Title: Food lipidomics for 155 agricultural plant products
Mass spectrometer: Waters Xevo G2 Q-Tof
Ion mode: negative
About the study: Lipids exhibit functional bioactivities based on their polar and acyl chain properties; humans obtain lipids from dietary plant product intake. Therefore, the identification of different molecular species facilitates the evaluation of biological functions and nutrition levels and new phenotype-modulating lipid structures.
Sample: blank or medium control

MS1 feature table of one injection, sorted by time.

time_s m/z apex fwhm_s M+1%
402 219.848 3.7e2 2 -
402 670.444 1.6e2 2 -
402 106.041 1.5e2 6 -
402 125.036 1.1e2 1 -
402 121.040 1.0e2 4 -
402 136.050 2.7e2 1 -
402 160.845 1.2e2 2 -
402 693.444 2.8e2 1 -
402 197.803 2.6e2 3 -
403 320.720 3.4e2 1 -
403 152.051 1.1e2 2 -
403 257.821 3.5e2 1 -
403 729.417 1.3e2 2 -
403 199.805 2.7e2 6 -
403 673.478 1.4e2 2 -
403 194.080 1.5e2 2 -
403 259.816 9.3e1 2 -
404 669.442 3.3e2 3 31
404 123.055 3.6e2 2 -
404 769.422 1.8e2 2 -
404 255.820 2.7e2 3 -
405 182.836 1.6e2 3 -
405 697.465 1.9e2 2 -
405 324.715 1.8e2 5 -
405 318.717 1.2e2 1 -
405 113.001 9.6e1 1 -
406 160.845 1.9e2 3 -
406 199.806 1.8e2 1 -
406 670.455 2.1e2 1 -
406 696.475 2.6e2 2 -
406 106.040 1.6e2 2 -
406 107.024 1.5e2 3 -
406 756.429 1.0e2 2 -
406 148.049 1.0e2 2 -
407 216.911 3.4e2 3 -
407 154.918 1.2e2 3 -
407 793.423 1.1e2 1 -
407 673.470 1.4e2 3 -
407 221.844 4.0e2 4 -
407 139.008 1.6e2 3 -
407 146.879 8.5e1 5 -
408 167.875 1.3e2 1 -
408 144.879 2.3e2 1 -
408 791.403 2.1e2 2 -
408 286.749 1.6e2 2 -
408 758.468 1.4e2 1 -
408 160.843 3.1e2 1 -
408 162.841 1.8e2 5 -
408 139.054 9.1e1 3 -
408 320.722 3.7e2 1 -
408 142.881 2.7e2 2 -
409 148.053 2.0e2 1 -
409 146.962 1.7e2 2 -
409 187.944 1.2e2 3 -
409 257.818 2.3e2 3 -
409 696.470 1.6e2 1 -
409 181.936 2.6e2 2 -
409 255.818 2.4e2 2 -
409 121.037 1.3e2 3 -
409 136.052 1.1e2 2 -
409 199.803 2.7e2 2 -
409 154.917 2.0e2 1 -
409 669.434 1.5e2 1 -
410 669.458 3.9e2 2 -
410 693.452 3.7e2 5 -
410 122.039 1.1e2 1 -
410 673.480 1.4e2 1 -
410 216.910 2.3e2 2 -
410 124.045 1.2e2 1 -
410 791.417 2.0e2 3 -
410 123.059 1.6e2 4 -
411 134.035 2.0e2 7 -
411 194.082 1.2e2 2 -
411 672.465 3.0e2 3 -
411 138.017 2.4e2 2 -
411 734.459 9.3e1 2 -
412 257.815 3.0e2 2 -
412 106.041 2.1e2 3 -
412 124.055 1.9e2 3 -
412 756.445 1.2e2 1 -
412 693.450 3.1e2 2 -
412 792.410 1.2e2 3 -
412 201.805 1.1e2 2 -
413 146.969 2.2e2 2 -
413 696.457 2.2e2 1 -
413 187.942 1.8e2 4 -
413 793.435 1.3e2 2 -
413 188.949 9.2e1 1 -
413 697.483 2.4e2 2 -
414 694.459 1.3e2 3 -
414 181.933 1.3e2 2 -
414 146.880 1.2e2 2 -
414 144.883 3.5e2 2 -
414 139.006 2.3e2 2 -
414 669.446 2.9e2 1 -
414 324.714 2.2e2 4 -
414 124.051 1.3e2 1 -
414 130.041 1.0e2 2 -
415 673.489 2.2e2 2 -
415 122.038 1.4e2 2 -
